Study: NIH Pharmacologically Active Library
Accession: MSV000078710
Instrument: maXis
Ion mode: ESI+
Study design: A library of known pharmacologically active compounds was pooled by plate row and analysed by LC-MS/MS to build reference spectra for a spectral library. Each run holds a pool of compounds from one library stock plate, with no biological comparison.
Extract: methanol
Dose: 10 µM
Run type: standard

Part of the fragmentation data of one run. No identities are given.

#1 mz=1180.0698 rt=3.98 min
peaks = [(219.0858, 3550), (223.0930, 1949), (256.1583, 2400), (259.0551, 10000), (259.1167, 1500), (259.1519, 850), (260.0529, 2150), (261.0523, 1450), (261.1970, 1350), (277.0646, 2250), (607.7482, 1650), (612.8177, 1300), (652.7834, 2400), (719.3979, 3101), (721.0645, 1550), (766.1249, 2250), (789.8020, 1450), (792.0187, 1750), (797.1018, 1150), (827.9250, 1400), (835.5654, 1200), (855.1777, 1500), (865.8627, 600), (866.1028, 1100), (881.2462, 1899), (885.4285, 1700), (892.2051, 1300), (914.8621, 1600), (921.9859, 650), (931.5415, 650), (934.6301, 1000), (937.7239, 850), (938.3518, 650), (941.0181, 1450), (943.9830, 5898), (945.0033, 2600)]

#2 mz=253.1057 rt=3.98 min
peaks = [(62.0357, 3359), (99.9477, 2825), (100.9872, 3740), (130.0198, 2595), (141.0641, 2749), (153.0158, 10000), (157.1404, 687), (170.0452, 1680), (180.9175, 3054), (199.0635, 2976), (204.0310, 1985), (208.9159, 3130), (211.0878, 2213), (213.9197, 2749), (218.9326, 2671), (233.2850, 382), (238.1008, 2213)]

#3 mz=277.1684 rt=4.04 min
peaks = [(73.9241, 6313), (91.0512, 5791), (131.0477, 3474), (131.0955, 4631), (133.8975, 4946), (134.9545, 3999), (135.0030, 6211), (136.9876, 4421), (146.0738, 4211), (149.0242, 4946), (162.0891, 4526), (164.9627, 3369), (173.0902, 2632), (181.9148, 5054), (183.9068, 2842), (190.9395, 4841), (198.9245, 10000), (198.9620, 4421), (205.0956, 2737), (208.9417, 4106), (216.0705, 1473), (216.9433, 2211), (231.0226, 4421), (234.0639, 4421), (234.1233, 8423), (234.9489, 5156), (236.9381, 3999)]

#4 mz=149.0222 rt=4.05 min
peaks = [(76.6040, 5776), (99.9935, 4443), (103.0498, 4333), (107.0728, 10000)]

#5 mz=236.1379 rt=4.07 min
peaks = [(90.9714, 2024), (121.0311, 2307), (123.1145, 1620), (124.1104, 3240), (132.9916, 2146), (136.0510, 3845), (137.0528, 2267), (138.0478, 1133), (139.0195, 2349), (142.1197, 10000), (143.1258, 1335), (149.0200, 1660), (150.9719, 1660), (168.9852, 1620), (169.9854, 1012), (170.8038, 810), (176.0698, 1620), (198.9235, 1700), (212.9309, 1781), (218.1822, 2146)]

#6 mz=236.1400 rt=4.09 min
peaks = [(74.0783, 1309), (91.0551, 1393), (95.0815, 2068), (96.0739, 1519), (105.9329, 1224), (111.9993, 2194), (113.9669, 1055), (120.9993, 2068), (121.0264, 2152), (123.1146, 1393), (124.1105, 2236), (128.1520, 1603), (134.9454, 1477), (136.0527, 5527), (138.0497, 5317), (142.0137, 1266), (142.1214, 10000), (143.1281, 1984), (149.0219, 1688), (154.0668, 1730), (154.9625, 1309), (155.9278, 2363), (156.9734, 1561), (164.0285, 1350), (180.9150, 1350), (186.0293, 1182), (194.9208, 1561), (198.9120, 2025), (202.9891, 1688), (203.0685, 2405)]

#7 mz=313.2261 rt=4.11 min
peaks = [(57.0017, 2925), (97.0382, 2983), (98.1019, 3801), (100.1071, 2456), (117.0516, 2925), (119.0824, 1989), (130.9249, 1930), (132.9872, 2515), (139.0009, 1871), (141.0264, 2106), (145.0494, 1930), (166.0769, 3684), (166.1513, 1930), (167.0822, 2573), (170.0960, 2866), (171.1022, 2515), (182.0976, 2515), (184.1068, 6201), (185.1229, 2515), (193.8691, 2339), (196.1159, 2456), (198.1304, 4854), (200.1351, 2280), (203.0941, 2222), (207.9908, 3274), (211.1372, 1989), (212.1407, 3684), (224.1290, 1871), (227.1234, 3274), (237.1254, 2866), (255.0957, 2632), (262.2954, 2280), (268.2076, 2456), (268.9095, 2573), (270.2166, 2515), (313.2237, 10000)]

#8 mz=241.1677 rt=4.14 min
peaks = [(64.9395, 5688), (93.0526, 3879), (132.0958, 3879), (139.0009, 3362), (140.9909, 4053), (141.8335, 3535), (141.9592, 2585), (144.0701, 4053), (154.0891, 2413), (154.9823, 3188), (158.0927, 3103), (160.1162, 4741), (161.0848, 3362), (169.0760, 8105), (170.0479, 2241), (170.0869, 2844), (171.1033, 3535), (172.1072, 3535), (180.0727, 3965), (181.0864, 8364), (182.0825, 4482), (183.0901, 6465), (183.1628, 1982), (184.0852, 3018), (195.0820, 2069), (197.1047, 10000), (198.1184, 3706), (210.1319, 3018), (241.1663, 8276)]

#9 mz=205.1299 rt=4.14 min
peaks = [(106.0682, 4946), (107.0627, 4316), (107.0833, 1158), (112.9873, 4421), (122.0723, 4946), (131.0797, 3789), (135.0379, 3894), (138.9610, 3579), (147.0000, 2106), (148.9709, 2421), (148.9903, 2632), (149.1191, 10000), (150.1295, 3579), (162.1237, 4736), (165.0243, 6104), (174.0239, 4106), (185.0668, 3684), (200.0253, 3789), (201.0371, 3264), (202.0299, 6631), (203.0317, 3369)]

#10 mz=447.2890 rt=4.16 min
peaks = [(100.8733, 358), (117.0559, 1505), (161.1303, 1147), (200.1097, 1326), (200.9468, 2581), (204.9363, 1362), (222.9653, 645), (224.0753, 2294), (228.1367, 1255), (249.1038, 1183), (258.3069, 1505), (265.1786, 1255), (268.9061, 860), (274.0908, 1827), (279.0396, 1757), (284.0291, 860), (309.9934, 358), (322.0730, 1433), (336.0853, 1111), (342.2361, 1433), (371.2604, 1433), (375.1633, 753), (386.4698, 323), (409.0106, 1075), (441.2370, 1398), (447.2909, 10000)]

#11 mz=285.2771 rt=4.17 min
peaks = [(96.9539, 3008), (115.0339, 3835), (120.0618, 3083), (132.1278, 2556), (135.0841, 2781), (169.0863, 3909), (170.0998, 2632), (171.1070, 3459), (181.0891, 2781), (184.1096, 5562), (185.1182, 10000), (185.1453, 1880), (186.1276, 8193), (198.1268, 3684), (201.0484, 3232), (203.1082, 902), (206.0290, 2556), (212.1419, 5039), (219.1095, 2708), (225.1552, 3835), (229.0274, 3533), (238.1593, 2708), (239.0817, 3459), (248.9499, 376), (268.1917, 2330), (268.2146, 2406), (283.1777, 2708)]

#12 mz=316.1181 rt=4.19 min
peaks = [(69.0644, 3440), (74.9442, 1680), (105.0702, 3840), (107.0446, 2959), (111.1373, 3921), (112.9196, 880), (119.0846, 2881), (123.1169, 3679), (132.9940, 3760), (133.0583, 2321), (135.0749, 3921), (154.0149, 2959), (154.0619, 3521), (161.0595, 3040), (163.1096, 2000), (174.0107, 3440), (180.1341, 4641), (188.8551, 2720), (192.0800, 3921), (196.8904, 4080), (197.0692, 2800), (198.9373, 3521), (216.1703, 3201), (216.2581, 3679), (251.1594, 3120), (258.9471, 4399), (259.0496, 2000), (260.0540, 10000), (261.0604, 2321), (262.0548, 3760), (265.0328, 1920), (274.0779, 3201), (287.2046, 3120), (296.1924, 3679)]

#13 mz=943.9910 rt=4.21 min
peaks = [(245.1083, 2700), (259.0816, 4600), (295.1998, 3401), (318.7453, 5898), (382.1348, 3601), (484.0284, 4199), (488.1270, 1899), (526.7239, 2400), (552.9338, 4700), (556.9428, 4299), (607.3415, 3401), (614.7364, 3601), (615.9362, 1899), (622.7919, 500), (625.3824, 2300), (655.8336, 3201), (656.7769, 3000), (662.7432, 2600), (665.4053, 3701), (674.8860, 2400), (723.8952, 2400), (740.9709, 3501), (741.7458, 3101), (742.0928, 1600), (750.5482, 1400), (758.2785, 3101), (766.7702, 3000), (769.7217, 2700), (776.6898, 3999), (790.2624, 2700), (821.6378, 2900), (856.7972, 700), (921.9987, 1200), (943.9792, 10000)]

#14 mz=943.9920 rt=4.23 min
peaks = [(186.9860, 2449), (287.1775, 1021), (289.0627, 4490), (351.8467, 4897), (385.8556, 4082), (404.8628, 3367), (422.1608, 2551), (477.7386, 2551), (507.3897, 1531), (507.8965, 3469), (509.8766, 3877), (516.8622, 3062), (524.4330, 2754), (539.3885, 1938), (551.7643, 3469), (578.1566, 4082), (612.3156, 1327), (638.7278, 3469), (643.4803, 1021), (672.8397, 2142), (673.0411, 3877), (677.6809, 2654), (679.1584, 4082), (724.6503, 2959), (725.6205, 1735), (735.7245, 2551), (763.9397, 1327), (769.3406, 510), (781.1281, 4387), (790.6528, 2041), (810.6858, 4185), (831.1873, 3164), (925.2650, 2347), (925.6283, 3674), (943.9976, 10000)]

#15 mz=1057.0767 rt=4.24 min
peaks = [(114.1008, 4893), (123.9376, 3403), (133.8447, 3086), (134.8736, 3831), (136.0731, 9043), (219.0771, 4363), (254.8858, 2874), (379.1562, 5747), (414.8235, 3511), (490.6631, 5532), (520.7883, 3191), (552.2506, 2979), (566.1589, 4363), (569.2795, 3511), (577.8790, 3723), (610.7405, 3831), (645.8909, 6704), (670.7349, 3936), (674.7462, 3511), (681.9104, 2659), (687.4519, 3723), (709.7679, 4788), (769.8817, 3723), (780.2383, 5107), (781.1559, 2979), (782.6197, 2874), (801.2435, 4788), (834.1108, 5107), (837.6614, 4468), (872.6175, 3403), (881.8789, 3723), (893.9603, 5640), (943.9874, 10000), (944.6306, 3086), (944.9487, 3086), (945.0026, 3723)]

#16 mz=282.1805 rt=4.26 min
peaks = [(106.1276, 1155), (123.1190, 2191), (124.9523, 1315), (129.0684, 1434), (136.0458, 2072), (140.9790, 1355), (144.9893, 2072), (152.9964, 1394), (154.0585, 3586), (156.0804, 2112), (166.1434, 1873), (168.0861, 956), (169.0810, 2949), (170.0867, 1394), (171.0980, 1434), (171.9609, 1075), (173.1086, 1832), (182.0894, 1554), (183.9906, 1633), (184.1115, 10000), (184.1445, 1235), (185.1137, 1593), (186.7874, 398), (194.9929, 1873), (195.0735, 1036), (195.0986, 956), (197.1306, 2032), (207.9590, 2311), (210.1260, 1633), (212.1302, 1514), (222.1131, 1514), (225.8365, 1195)]

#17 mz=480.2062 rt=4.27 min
peaks = [(145.0492, 1722), (148.1098, 3362), (149.1166, 1722), (164.8810, 1722), (165.0625, 1807), (166.1178, 1681), (171.0772, 1975), (193.0909, 1932), (193.1269, 2101), (203.9145, 1891), (208.0681, 1807), (212.1012, 1681), (214.0566, 2227), (223.0604, 1848), (224.2004, 1975), (226.0965, 2688), (233.0936, 1932), (238.0637, 2017), (243.0962, 2017), (246.0845, 1765), (247.1504, 1722), (254.0783, 4243), (267.1514, 2479), (267.9146, 1932), (268.0872, 1807), (298.0873, 3445), (299.0595, 4075), (299.1008, 1765), (300.0654, 1807), (303.1038, 1848), (315.0964, 10000), (316.0986, 4707), (317.0875, 1765), (359.1264, 8569), (360.1314, 2101), (368.8748, 1932)]

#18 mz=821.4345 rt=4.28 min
peaks = [(51.9163, 4407), (102.0663, 3008), (107.0833, 2727), (123.0816, 4407), (135.0773, 3076), (145.0949, 3357), (146.1085, 3147), (151.0742, 3777), (163.1021, 2866), (203.0966, 2798), (250.2645, 3845), (310.0778, 3008), (335.0974, 2727), (339.0843, 2656), (357.1987, 3076), (369.0496, 2656), (390.1137, 4197), (441.1913, 2866), (450.2088, 3147), (477.2215, 3076), (499.0007, 2588), (503.8767, 2798), (503.9362, 3147), (507.2108, 3706), (519.7582, 2588), (530.7793, 3428), (551.3908, 2656), (608.2773, 3777), (623.2990, 3428), (625.2435, 3428), (668.3046, 3916), (687.2908, 3706), (704.0214, 3286), (704.3112, 10000), (705.1750, 3567), (705.3094, 6226)]

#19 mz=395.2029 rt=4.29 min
peaks = [(93.0700, 5444), (95.0855, 5645), (96.0838, 3862), (107.1018, 4158), (109.0698, 3464), (109.1009, 4753), (119.0835, 3464), (129.0673, 4060), (133.0997, 6040), (135.0632, 4556), (145.0566, 3960), (146.1037, 4060), (151.0729, 4456), (161.0975, 4258), (173.1324, 5146), (177.0513, 3267), (187.0869, 5547), (189.0331, 4355), (199.1255, 3665), (211.1460, 3960), (224.1678, 4653), (233.9577, 3464), (234.1770, 5049), (249.1228, 4653), (257.0578, 3267), (275.9331, 4258), (297.0912, 3665), (301.9063, 5742), (311.0845, 3762), (311.7237, 4158), (312.0956, 10000), (313.0959, 3762), (322.7523, 3367), (328.8742, 4456), (340.0746, 3367), (360.1247, 3665)]

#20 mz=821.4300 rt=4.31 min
peaks = [(111.0388, 3083), (133.1020, 2180), (133.9846, 4963), (139.1183, 4136), (174.1002, 3760), (191.7906, 2256), (195.0436, 2781), (237.1102, 3232), (249.1385, 2256), (298.0969, 3308), (310.0778, 2556), (312.1034, 2932), (373.1693, 2256), (468.8192, 2632), (514.2234, 2632), (531.2610, 2256), (543.2281, 3459), (556.4173, 2856), (563.7468, 3083), (565.8518, 2932), (583.2077, 2256), (623.9354, 3909), (626.2593, 3459), (627.3407, 2781), (644.3304, 3083), (645.3100, 4136), (646.2964, 2256), (654.1480, 2708), (655.3398, 2632), (668.2996, 3083), (686.2921, 2932), (686.3288, 3459), (704.2956, 10000), (704.4019, 2932), (705.3193, 3083), (706.3155, 2556)]

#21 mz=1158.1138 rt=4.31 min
peaks = [(174.8995, 1268), (214.9693, 2239), (222.1193, 1716), (237.1078, 10000), (238.1042, 1567), (239.0942, 1493), (241.0804, 2015), (241.1222, 1680), (246.9411, 1567), (613.1686, 1455), (691.6235, 1493), (736.6326, 671), (788.6682, 895), (792.6530, 1082), (807.0241, 858), (818.8110, 1008), (843.8434, 746), (850.7553, 858), (869.7404, 1680), (871.0493, 746), (874.5304, 895), (876.2559, 1381), (877.7177, 1493), (880.7631, 970), (897.7092, 1680), (916.9538, 1530), (941.2455, 1418), (943.0173, 933), (943.9863, 1493), (944.0277, 1343), (944.9313, 1268), (945.0048, 784), (966.5911, 1343), (984.8200, 895), (1046.8174, 671), (1131.9352, 1082)]

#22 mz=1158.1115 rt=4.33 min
peaks = [(90.9810, 1132), (102.9267, 1193), (148.0394, 1071), (181.0435, 1254), (209.9155, 1101), (220.9903, 1009), (236.0446, 1376), (236.9628, 1437), (237.1114, 10000), (237.1528, 1009), (238.1024, 1132), (240.9658, 1284), (241.0740, 1071), (242.1134, 1101), (544.7828, 1345), (675.2324, 1223), (675.7393, 1284), (744.5890, 1591), (745.2952, 1071), (784.4527, 1406), (801.8916, 1499), (827.0151, 1162), (862.8787, 917), (908.8821, 1162), (912.2516, 1162), (913.3581, 1682), (924.7626, 1132), (937.9804, 948), (943.9305, 917), (944.0005, 1560), (945.0099, 948), (956.9668, 887), (983.3579, 887), (993.3574, 1071), (1015.4035, 1376), (1059.5477, 1009)]

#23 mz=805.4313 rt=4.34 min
peaks = [(102.0863, 4167), (107.9666, 3518), (121.0649, 5371), (151.0719, 3982), (161.0166, 3982), (161.0898, 3425), (163.1095, 3240), (201.1273, 4075), (236.1699, 4907), (322.0723, 3982), (323.0059, 4353), (323.0810, 3425), (330.1783, 3240), (340.0927, 3147), (388.1698, 3704), (392.1406, 3796), (474.1823, 3889), (477.1211, 4075), (526.4046, 3704), (533.1982, 3425), (545.9634, 3240), (554.8778, 3796), (591.2668, 3425), (632.9861, 3704), (652.1075, 4075), (684.3087, 3889), (688.2976, 4075), (691.3506, 3240), (709.6672, 5278), (715.0213, 3518), (737.3775, 3425), (738.3669, 3240), (767.9555, 3240), (773.4084, 10000), (774.4070, 5928), (774.4536, 5557)]

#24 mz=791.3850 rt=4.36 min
peaks = [(104.8479, 3914), (105.0691, 4348), (109.0676, 4783), (132.9344, 4783), (145.0972, 4131), (147.0820, 4673), (151.0741, 5107), (165.1291, 3914), (171.1137, 3804), (173.0971, 6089), (176.1466, 5327), (254.1587, 5869), (261.1031, 10000), (263.1632, 3914), (265.1397, 4673), (309.0867, 3914), (333.0926, 4348), (340.1295, 4348), (347.0508, 5869), (350.1094, 4348), (351.1304, 4131), (352.6874, 4021), (354.1243, 3914), (378.1068, 5654), (398.1190, 4348), (398.1468, 4565), (490.2269, 4348), (492.1812, 4456), (500.1972, 4890), (523.9911, 4021), (630.0052, 5000), (699.3582, 4565), (707.8816, 4348), (759.3576, 5327), (763.3469, 4673), (774.4172, 5000)]

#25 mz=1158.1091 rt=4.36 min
peaks = [(56.0529, 704), (74.9218, 528), (114.9187, 816), (124.8634, 784), (147.1568, 544), (148.1630, 768), (161.0217, 480), (170.1102, 560), (187.1658, 464), (211.1603, 528), (235.1312, 576), (236.9752, 768), (237.1081, 10000), (238.1096, 768), (239.0848, 512), (242.0949, 432), (369.1197, 592), (511.0819, 672), (533.0054, 528), (556.9100, 576), (598.7585, 448), (602.1629, 736), (627.0909, 608), (680.8663, 912), (740.7109, 464), (742.0062, 656), (789.9649, 480), (814.2092, 480), (856.9139, 576), (878.1829, 496), (943.9935, 1200), (945.9650, 480), (965.8912, 608), (979.9844, 672), (1026.8206, 608), (1094.7112, 576)]

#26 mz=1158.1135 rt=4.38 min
peaks = [(55.9843, 751), (68.9354, 1191), (107.9687, 1088), (118.1307, 1683), (149.8491, 1166), (171.9975, 1114), (219.0885, 1218), (236.1577, 881), (237.1083, 10000), (238.1097, 2900), (239.0848, 1114), (239.9164, 751), (255.1114, 1114), (278.1492, 829), (317.0028, 881), (361.1063, 1140), (423.1880, 829), (516.7762, 907), (528.9050, 984), (550.9371, 855), (701.8256, 1554), (723.8094, 725), (738.7347, 855), (739.2650, 881), (770.8209, 907), (775.5806, 881), (786.8238, 907), (802.0325, 777), (869.4337, 1373), (883.5999, 984), (887.4735, 1140), (897.4213, 984), (899.5692, 1218), (943.9873, 2228), (970.8646, 803), (1136.8412, 907)]

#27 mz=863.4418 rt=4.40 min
peaks = [(95.0484, 4285), (109.0530, 3774), (126.1208, 4490), (135.0794, 5205), (154.1013, 4387), (163.1049, 4387), (303.0343, 4185), (322.9556, 3877), (323.0790, 4285), (324.0941, 7856), (340.1255, 4795), (379.1211, 5308), (380.1837, 4490), (424.1996, 4285), (433.1669, 5610), (494.0414, 5205), (540.2576, 5815), (548.7711, 3877), (553.8558, 4285), (583.2780, 4387), (584.8855, 3979), (586.3256, 5308), (608.2537, 4285), (668.3087, 4695), (670.7036, 4185), (727.3528, 3774), (728.3194, 4897), (748.3462, 4592), (753.3753, 4490), (754.3992, 6431), (791.5033, 3979), (813.3989, 10000), (814.4431, 4185), (831.3905, 6836), (831.5024, 4185), (832.4205, 4795)]

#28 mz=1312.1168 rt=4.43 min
peaks = [(48.9440, 824), (132.9848, 797), (260.0179, 934), (261.1167, 1016), (280.1844, 1016), (293.9016, 879), (294.0825, 494), (313.8566, 714), (391.1096, 10000), (391.3211, 879), (391.6992, 467), (392.1166, 1648), (393.1226, 1016), (395.2763, 934), (402.9786, 687), (405.7563, 687), (644.7582, 824), (705.7169, 906), (720.1671, 1236), (766.7643, 577), (806.9100, 851), (815.6406, 1346), (827.6847, 1181), (838.7733, 1016), (864.8148, 604), (889.0275, 906), (890.9038, 659), (908.5339, 330), (913.7308, 659), (919.7453, 1621), (943.0955, 439), (943.9858, 934), (1016.0312, 1456), (1030.0690, 742), (1114.5896, 577), (1136.9885, 659)]

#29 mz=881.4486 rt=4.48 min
peaks = [(107.0853, 1626), (109.0988, 1666), (112.1110, 1708), (136.0691, 1788), (151.0797, 2317), (174.1447, 1666), (208.1314, 1910), (295.1110, 1626), (311.0562, 1748), (323.0706, 2805), (338.1209, 2073), (340.0671, 1748), (340.1185, 1708), (353.1249, 1951), (368.2216, 1830), (373.0844, 1666), (374.6700, 1748), (380.0988, 1666), (380.9646, 1870), (381.1145, 2317), (395.1256, 1748), (407.1812, 2032), (411.1348, 1748), (422.1678, 5854), (440.1794, 10000), (441.1906, 2927), (475.7224, 1910), (565.4206, 2236), (647.7287, 1788), (690.6916, 1626), (790.4007, 1666), (832.3989, 2073), (833.4113, 1666), (849.4219, 3088), (850.4337, 2317), (881.4523, 7197)]

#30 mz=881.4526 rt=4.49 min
peaks = [(110.0948, 1121), (151.0674, 930), (163.1197, 909), (170.1023, 930), (241.0029, 1163), (250.1729, 888), (323.0667, 2664), (324.0732, 1375), (338.1031, 867), (342.0863, 867), (352.1118, 952), (394.1256, 994), (395.1537, 867), (398.1304, 5391), (399.1392, 2030), (413.2076, 1205), (422.1675, 1797), (423.1715, 1078), (424.1728, 1479), (440.1787, 4863), (441.1873, 10000), (441.7764, 1015), (442.1943, 972), (442.2011, 1121), (458.1894, 909), (459.1635, 1121), (560.7775, 1205), (561.2564, 1036), (579.8472, 972), (622.4042, 972), (633.4819, 930), (636.8930, 930), (831.4035, 1945), (849.4303, 4165), (850.4374, 2495), (863.4391, 2220)]
